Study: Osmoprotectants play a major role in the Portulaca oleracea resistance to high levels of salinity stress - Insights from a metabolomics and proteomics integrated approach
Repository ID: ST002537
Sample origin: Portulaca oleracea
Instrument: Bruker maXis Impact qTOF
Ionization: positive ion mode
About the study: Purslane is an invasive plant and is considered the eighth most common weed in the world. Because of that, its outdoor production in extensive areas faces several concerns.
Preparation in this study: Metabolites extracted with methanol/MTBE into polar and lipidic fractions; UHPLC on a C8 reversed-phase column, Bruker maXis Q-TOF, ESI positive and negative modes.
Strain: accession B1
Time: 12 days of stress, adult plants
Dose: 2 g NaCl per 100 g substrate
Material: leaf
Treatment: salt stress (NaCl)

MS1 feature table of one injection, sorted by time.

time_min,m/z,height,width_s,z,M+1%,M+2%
17.25,470.330,9.7e2,9,-,-,-
17.25,924.730,8.6e2,12,-,-,-
17.26,345.130,1.5e3,47,-,-,-
17.26,923.005,1.2e3,329,-,-,-
17.26,361.026,9.6e2,16,-,-,-
17.26,681.156,7.8e2,7,-,-,-
17.26,903.806,9.8e2,10,-,-,-
17.27,344.225,8.1e2,4,-,-,-
17.27,423.394,7.5e2,7,-,-,-
17.28,458.258,7.8e2,7,-,-,-
17.29,468.386,7.3e2,11,-,-,-
17.29,780.551,7.2e2,10,-,-,-
17.30,809.573,1.0e3,14,-,-,-
17.30,513.837,8.0e2,9,-,-,-
17.30,858.700,7.5e2,9,-,-,-
17.31,863.783,9.7e2,25,-,-,-
17.31,908.858,7.3e2,11,-,-,-
17.31,983.695,8.2e2,8,-,-,-
17.34,720.184,8.2e2,5,-,-,-
17.36,862.780,1.5e3,30,-,-,-
17.36,778.226,1.1e3,15,-,-,-
17.36,522.594,1.0e3,9,-,-,-
17.36,489.803,1.1e3,45,-,-,-
17.36,925.655,1.1e3,39,-,-,-
17.37,855.616,9.2e2,11,-,-,-
17.37,700.691,8.9e2,10,-,-,-
17.38,928.821,8.8e2,8,-,-,-
17.38,836.266,8.5e2,6,-,-,-
17.38,308.191,8.2e2,5,-,-,-
17.38,1397.224,8.1e2,9,-,-,-
17.39,587.353,8.9e2,8,-,-,-
17.40,934.872,1.3e3,27,-,-,-
17.40,1013.220,9.1e2,7,-,-,-
17.41,523.859,7.3e2,12,-,-,-
17.42,491.835,9.3e2,15,-,-,-
17.42,896.634,9.2e2,14,2,125,-
17.42,661.810,8.0e2,5,-,-,-
17.42,874.961,7.6e2,7,-,-,-
17.43,810.074,9.0e2,6,-,-,-
17.44,549.403,1.2e3,88,-,-,-
17.44,700.838,7.8e2,6,-,-,-
17.47,505.851,1.0e3,14,-,-,-
17.47,954.676,8.4e2,16,-,-,-
17.49,797.907,1.1e3,17,-,-,-
17.49,710.677,8.1e2,9,-,-,-
17.50,720.594,8.9e2,4,-,-,-
17.50,719.849,7.7e2,5,-,-,-
17.51,468.385,9.3e2,5,-,-,-
17.51,433.328,7.9e2,6,-,-,-
17.51,491.835,9.5e2,10,-,-,-
17.51,751.530,8.8e2,20,-,-,-
17.51,826.770,8.8e2,18,-,-,-
17.52,377.324,7.4e2,3,-,-,-
17.53,297.240,9.3e2,42,-,-,-
17.53,550.625,8.4e2,7,-,-,-
17.54,306.892,1.0e3,36,-,-,-
17.54,470.330,9.0e2,23,-,-,-
17.55,816.921,9.6e2,7,-,-,-
17.55,830.721,8.4e2,8,-,-,-
17.55,984.198,8.0e2,11,-,-,-
17.56,361.026,1.2e3,4,-,-,-
17.56,430.241,9.4e2,21,-,-,-
17.56,356.906,1.0e3,49,-,-,-
17.56,308.191,7.4e2,7,-,-,-
17.56,623.025,7.3e2,7,-,-,-
17.58,809.572,9.6e2,7,-,-,-
17.58,780.551,8.9e2,30,-,-,-
17.58,855.616,8.3e2,7,-,-,-
17.59,928.817,1.5e3,12,-,-,-
17.59,582.615,8.6e2,13,-,-,-
17.59,378.897,8.4e2,3,-,-,-
17.59,353.264,8.0e2,3,-,-,-
17.60,852.786,1.5e3,12,-,-,-
17.60,926.157,9.9e2,19,-,-,-
17.61,829.719,1.1e3,21,-,-,-
17.61,505.849,7.7e2,7,-,-,-
17.61,896.632,7.3e2,2,-,-,-
17.62,339.343,1.3e3,243,-,-,-
17.62,837.768,1.1e3,8,-,-,-
17.62,874.961,9.1e2,10,-,-,-
17.62,810.073,8.8e2,5,-,-,-
17.65,441.294,1.0e3,20,-,-,-
17.65,874.779,9.8e2,19,1,64,-
17.65,751.530,8.8e2,20,-,-,-
17.65,361.025,8.7e2,12,-,-,-
17.66,815.700,1.0e3,9,-,-,-
17.66,719.851,8.6e2,6,-,-,-
17.67,304.893,8.3e2,3,-,-,-
17.68,888.794,1.0e3,28,-,-,-
17.68,550.624,1.0e3,17,-,-,-
17.68,955.178,9.7e2,12,-,-,-
17.68,855.616,8.8e2,9,-,-,-
17.68,1043.811,8.1e2,5,-,-,-
17.69,897.133,1.0e3,20,-,-,-
17.69,1070.763,9.8e2,3,-,-,-
17.69,438.375,7.8e2,9,-,-,-
17.69,300.893,7.3e2,10,-,-,-
17.69,360.321,7.2e2,7,-,-,-
17.70,1023.884,1.0e3,14,-,-,-
17.70,367.110,1.0e3,15,-,-,-
17.70,681.490,9.9e2,4,-,-,-
17.70,1222.985,7.8e2,6,-,-,-
17.71,369.349,1.2e3,38,-,-,-
17.72,458.259,8.5e2,6,-,-,-
17.72,308.191,8.4e2,6,-,-,-
17.73,794.768,1.0e3,44,-,-,-
17.73,900.800,9.4e2,3,-,-,-
17.73,722.510,8.9e2,16,-,-,-
17.73,1012.716,7.9e2,8,-,-,-
17.73,781.052,7.8e2,12,-,-,-
17.73,710.677,7.6e2,8,-,-,-
17.75,831.714,9.0e2,10,-,-,-
17.76,914.811,9.6e2,10,-,-,-
17.76,711.541,8.4e2,12,-,-,-
17.76,1022.882,1.4e3,14,-,-,-
17.76,832.721,9.7e2,5,-,-,-
17.76,894.645,8.8e2,5,-,-,-
17.76,739.532,8.5e2,12,-,-,-
17.76,797.908,8.4e2,10,-,-,-
17.76,752.031,7.4e2,6,-,-,-
17.77,811.666,9.6e2,9,-,-,-
17.77,700.506,9.2e2,4,3,113,-
17.77,591.602,8.6e2,8,-,-,-
17.78,430.908,9.0e2,6,-,-,-
17.78,411.386,7.5e2,5,-,-,-
17.78,360.321,7.2e2,7,-,-,-
17.79,758.544,1.1e3,24,3,101,-
17.79,441.295,8.6e2,18,-,-,-
17.80,676.603,9.7e2,26,-,-,-
17.80,983.696,8.7e2,13,-,-,-
17.80,836.267,7.9e2,7,-,-,-
17.81,692.576,1.2e3,21,-,-,-
17.81,896.635,8.4e2,13,-,-,-
17.82,839.093,1.1e3,19,-,-,-
17.82,664.458,9.3e2,18,-,-,-
17.82,721.738,9.0e2,8,-,-,-
17.82,719.594,7.7e2,4,-,-,-
17.82,732.608,7.6e2,4,-,-,-
17.84,721.738,9.0e2,8,-,-,-
17.84,344.227,7.9e2,2,-,-,-
17.85,1222.983,7.3e2,9,-,-,-
17.86,489.802,9.0e2,7,-,-,-
17.86,471.792,1.4e3,16,-,-,-
17.86,797.574,8.7e2,42,-,-,-
17.86,752.031,8.5e2,4,-,-,-
17.86,955.178,7.8e2,9,-,-,-
17.87,739.868,8.6e2,4,-,-,-
17.87,1042.238,7.8e2,11,-,-,-
17.88,731.604,1.1e3,25,-,-,-
17.88,433.328,9.4e2,10,-,-,-
17.88,867.613,8.8e2,63,-,-,-
17.89,458.258,8.3e2,17,-,-,-
17.89,758.542,8.1e2,3,-,-,-
17.90,587.354,1.2e3,45,-,-,-
17.90,710.676,1.0e3,14,-,-,-
17.90,897.136,9.9e2,13,-,-,-
17.91,393.294,1.3e3,51,-,-,-
17.91,297.241,1.0e3,7,-,-,-
17.91,299.256,7.6e2,4,-,-,-
17.91,874.962,7.6e2,4,-,-,-
17.92,879.806,9.0e2,15,-,-,-
17.93,324.150,1.2e3,43,-,-,-
17.93,715.631,1.1e3,17,-,-,-
17.93,700.839,9.5e2,7,-,-,-
17.93,781.053,7.2e2,10,-,-,-
17.94,438.375,9.6e2,19,-,-,-
17.94,883.755,9.3e2,13,-,-,-
17.94,378.898,7.6e2,9,-,-,-
17.96,368.422,1.1e3,12,-,-,-
17.96,926.156,1.0e3,21,-,-,-
17.96,810.751,8.9e2,9,-,-,-
17.96,905.819,8.4e2,12,-,-,-
17.96,816.920,9.6e2,30,-,-,-
17.96,482.401,8.3e2,10,-,-,-
17.96,290.180,8.2e2,2,-,-,-
17.97,952.825,1.4e3,15,-,-,-
17.97,670.645,1.2e3,31,-,-,-
17.97,739.531,1.1e3,8,-,-,-
17.98,780.551,1.1e3,5,-,-,-
17.98,815.699,9.2e2,27,1,72,-
17.98,859.707,7.5e2,14,-,-,-
17.99,381.295,1.0e3,28,-,-,-
17.99,367.110,1.0e3,20,-,-,-
17.99,868.115,9.6e2,17,-,-,-
17.99,681.487,9.3e2,20,-,-,-
17.99,973.754,9.2e2,8,-,-,-
17.99,461.359,9.0e2,29,-,-,-
17.99,909.770,8.4e2,12,-,-,-
18.00,361.025,1.2e3,20,-,-,-
18.00,796.733,7.8e2,5,-,-,-
18.01,424.893,1.0e3,8,-,-,-
18.01,839.092,9.7e2,2,-,-,-
18.01,777.891,7.3e2,5,-,-,-
18.01,531.848,7.2e2,9,-,-,-
18.01,953.830,1.1e3,10,-,-,-
18.01,809.571,9.5e2,10,-,-,-
18.02,981.815,1.3e3,15,-,-,-
18.02,925.655,1.1e3,12,-,-,-
18.02,1071.259,1.0e3,2,-,-,-
18.02,839.782,8.3e2,21,-,-,-
18.03,838.592,1.1e3,14,-,-,-
18.03,874.962,9.2e2,8,-,-,-
18.03,649.681,9.1e2,10,-,-,-
18.04,739.196,9.9e2,13,-,-,-
18.04,864.793,9.2e2,24,-,-,-
18.04,692.576,7.8e2,5,-,-,-
18.05,489.801,1.2e3,7,-,-,-
18.05,896.634,1.1e3,14,-,-,-
18.05,297.241,7.6e2,4,-,-,-
18.05,835.934,7.4e2,4,-,-,-
18.06,810.073,1.2e3,35,-,-,-
18.06,623.027,7.7e2,4,-,-,-
18.06,526.427,1.0e3,6,-,-,-
18.06,720.184,8.8e2,12,-,-,-
18.06,984.198,8.0e2,23,-,-,-
18.06,470.329,7.3e2,8,-,-,-
18.07,486.302,7.5e2,4,-,-,-
18.09,759.215,1.1e3,40,-,-,-
18.09,752.030,8.4e2,9,-,-,-
18.09,790.736,7.8e2,7,-,-,-
18.10,436.273,9.3e2,14,-,-,-
18.10,664.459,7.9e2,9,-,-,-
18.11,304.894,1.2e3,18,-,-,-
18.11,453.780,1.1e3,5,-,-,-
18.11,666.708,1.3e3,16,-,-,-
18.11,531.848,8.5e2,5,-,-,-
18.11,297.240,7.2e2,4,-,-,-
18.12,722.509,8.6e2,8,-,-,-
18.12,955.176,7.4e2,10,-,-,-
18.13,362.923,1.4e3,67,-,-,-
18.14,430.240,1.0e3,50,-,-,-
18.15,704.627,8.2e2,10,-,-,-
18.16,378.897,1.1e3,18,-,-,-
18.16,687.635,8.6e2,16,-,-,-
18.17,430.908,1.0e3,11,-,-,-
18.17,486.301,7.7e2,2,-,-,-
18.18,388.251,9.4e2,12,-,-,-
18.19,986.736,7.6e2,9,-,-,-
18.19,693.490,7.4e2,5,-,-,-
18.21,424.892,8.0e2,4,-,-,-
18.21,985.733,9.4e2,15,-,-,-
18.21,838.593,8.5e2,5,-,-,-
18.23,306.892,1.1e3,37,-,-,-
18.23,297.241,9.4e2,8,-,-,-
18.24,299.870,7.5e2,4,-,-,-
18.25,928.826,1.1e3,26,-,-,-
18.25,324.149,8.4e2,17,-,-,-
18.26,482.403,7.7e2,8,-,-,-
18.26,949.756,1.1e3,13,-,-,-
18.26,304.894,1.0e3,5,-,-,-
18.26,654.325,7.6e2,5,-,-,-
18.28,344.225,1.0e3,21,-,-,-
18.28,470.329,7.6e2,6,-,-,-
18.29,725.558,1.1e3,16,-,-,-
18.30,623.026,9.7e2,16,-,-,-
18.30,929.828,8.9e2,11,-,-,-
18.31,316.867,9.1e2,30,-,-,-
18.31,513.838,1.2e3,24,-,-,-
18.31,379.011,7.4e2,2,-,-,-
18.32,531.848,1.1e3,2,-,-,-
18.33,306.140,1.2e3,22,-,-,-
18.34,368.878,9.4e2,13,-,-,-
18.36,471.863,7.8e2,11,-,-,-
18.36,371.226,7.2e2,6,-,-,-
18.37,495.832,7.9e2,5,-,-,-
18.41,531.848,1.3e3,8,-,-,-
18.42,453.781,1.4e3,50,-,-,-
18.42,294.918,1.2e3,4,-,-,-
18.46,300.842,8.4e2,13,-,-,-
18.48,473.824,1.2e3,11,-,-,-
18.49,420.790,8.9e2,9,-,-,-
18.51,509.844,1.3e3,74,-,-,-
18.51,297.240,1.1e3,5,-,-,-
18.51,426.801,8.1e2,6,-,-,-
18.52,404.817,8.4e2,12,-,-,-
18.53,322.824,9.6e2,31,-,-,-
18.54,340.259,8.0e2,4,-,-,-
18.57,294.875,7.8e2,16,-,-,-
18.58,306.890,8.2e2,2,-,-,-
18.60,419.313,7.8e2,10,-,-,-
18.60,368.880,1.0e3,6,-,-,-
18.63,362.921,7.4e2,5,-,-,-
18.66,513.837,1.0e3,17,-,-,-
18.67,304.895,1.1e3,13,-,-,-
18.69,297.876,1.0e3,29,-,-,-
18.70,424.893,8.3e2,3,-,-,-
18.70,964.800,8.0e2,3,-,-,-
18.71,381.294,7.4e2,5,-,-,-
18.74,381.294,7.4e2,5,-,-,-
18.75,482.402,7.4e2,3,-,-,-
18.76,306.139,1.0e3,4,-,-,-
18.76,492.834,7.3e2,3,-,-,-
18.80,490.856,9.1e2,6,-,-,-
18.80,315.153,7.4e2,2,-,-,-
18.82,471.863,9.4e2,8,-,-,-
18.83,531.848,1.1e3,14,-,-,-
18.83,477.817,7.4e2,8,-,-,-
18.85,362.924,1.0e3,9,-,-,-
18.85,306.892,8.3e2,14,-,-,-
18.86,362.863,1.3e3,55,-,-,-
18.86,289.177,1.0e3,32,-,-,-
18.88,521.769,8.6e2,4,-,-,-
18.89,381.295,8.3e2,11,-,-,-
18.91,1521.960,8.0e2,11,-,-,-
18.92,506.846,9.0e2,8,-,-,-
18.93,513.837,7.7e2,19,-,-,-
18.94,306.138,1.1e3,18,-,-,-
19.00,353.264,1.0e3,10,-,-,-
19.03,371.226,8.3e2,28,-,-,-
19.05,495.829,9.8e2,50,-,-,-
19.06,923.006,8.0e2,8,-,-,-
19.07,477.819,9.1e2,10,-,-,-
19.08,490.855,8.2e2,13,-,-,-
19.08,306.892,7.8e2,9,-,-,-
19.09,344.225,1.2e3,53,-,-,-
19.10,322.914,1.2e3,7,-,-,-
19.10,491.831,9.8e2,4,-,-,-
19.11,506.849,8.9e2,3,-,-,-
19.13,295.920,7.3e2,3,-,-,-
19.16,432.275,8.5e2,2,-,-,-
19.16,477.819,7.3e2,6,-,-,-
19.16,526.425,7.2e2,6,-,-,-
19.18,491.834,1.4e3,85,-,-,-
19.20,299.871,9.7e2,21,-,-,-
19.23,339.341,9.2e2,10,-,-,-
19.25,453.781,1.0e3,8,-,-,-
19.26,297.240,7.5e2,6,-,-,-
19.29,345.136,9.8e2,13,-,-,-
19.29,419.313,8.1e2,11,-,-,-
19.30,306.891,7.9e2,9,-,-,-
19.30,526.427,8.3e2,10,-,-,-
19.30,353.263,7.6e2,23,-,-,-
19.35,438.375,9.4e2,19,-,-,-
19.35,345.133,9.1e2,3,-,-,-
19.36,441.295,8.4e2,3,-,-,-
19.36,315.155,7.8e2,2,-,-,-
19.37,923.003,8.2e2,17,-,-,-
19.39,418.876,7.3e2,8,-,-,-
19.44,345.140,8.5e2,3,-,-,-
19.45,294.876,1.1e3,55,-,-,-
19.45,299.871,9.0e2,30,-,-,-
19.45,339.342,8.2e2,5,-,-,-
19.46,468.386,1.1e3,33,-,-,-
19.46,306.139,9.2e2,31,-,-,-
19.47,340.254,8.4e2,3,-,-,-
19.49,604.827,7.5e2,2,-,-,-
19.50,513.840,8.7e2,4,-,-,-
19.50,315.153,7.6e2,4,-,-,-
19.51,289.177,1.1e3,10,-,-,-
19.51,306.891,1.0e3,12,-,-,-
19.52,477.817,7.6e2,10,-,-,-
19.55,300.892,9.1e2,2,-,-,-
19.55,548.397,7.4e2,15,-,-,-
19.56,495.828,1.2e3,10,-,-,-
19.56,295.917,8.1e2,9,-,-,-
19.56,322.911,8.0e2,8,-,-,-
19.57,490.855,1.1e3,25,-,-,-
19.57,339.341,9.5e2,6,-,-,-
19.58,345.135,9.6e2,6,-,-,-
19.60,371.224,8.2e2,14,-,-,-
19.60,431.238,8.2e2,17,-,-,-
19.61,362.864,1.2e3,13,-,-,-
19.62,867.609,8.3e2,9,-,-,-
19.62,327.075,7.3e2,10,-,-,-
19.63,330.173,9.4e2,17,-,-,-
19.63,294.876,8.7e2,4,-,-,-
19.64,1521.959,7.9e2,5,-,-,-
19.65,289.175,1.1e3,3,-,-,-
19.65,308.190,7.4e2,4,-,-,-
19.67,393.293,1.3e3,65,-,-,-
19.67,751.529,7.8e2,6,-,-,-
19.67,492.832,7.5e2,6,-,-,-
19.68,315.154,9.1e2,13,-,-,-
19.70,371.224,7.5e2,9,-,-,-
19.74,315.250,7.9e2,3,-,-,-
19.75,509.844,1.2e3,21,-,-,-
19.75,339.343,9.1e2,8,-,-,-
19.75,498.825,7.5e2,6,-,-,-
19.77,406.326,7.9e2,5,-,-,-
19.78,485.806,1.5e3,3,-,-,-
19.78,488.817,1.4e3,4,-,-,-
19.78,322.912,1.4e3,3,-,-,-
19.78,336.926,1.3e3,6,-,-,-
19.78,469.796,1.2e3,5,-,-,-
19.78,1521.958,1.1e3,9,-,-,-
19.78,295.919,9.6e2,9,-,-,-
19.79,503.815,1.2e3,2,-,-,-
19.79,415.268,9.1e2,7,-,-,-
19.79,521.766,8.2e2,10,-,-,-
19.79,654.327,8.2e2,3,-,-,-
19.80,373.929,9.6e2,14,-,-,-
19.82,327.074,7.2e2,10,-,-,-
19.83,306.138,9.2e2,2,-,-,-
19.83,359.313,8.4e2,15,-,-,-
19.83,360.319,8.3e2,10,-,-,-
19.85,526.426,7.2e2,17,-,-,-
19.85,548.396,9.6e2,4,-,-,-
19.85,397.268,7.2e2,14,-,-,-
19.86,331.921,8.5e2,7,-,-,-
19.86,492.833,7.4e2,4,-,-,-
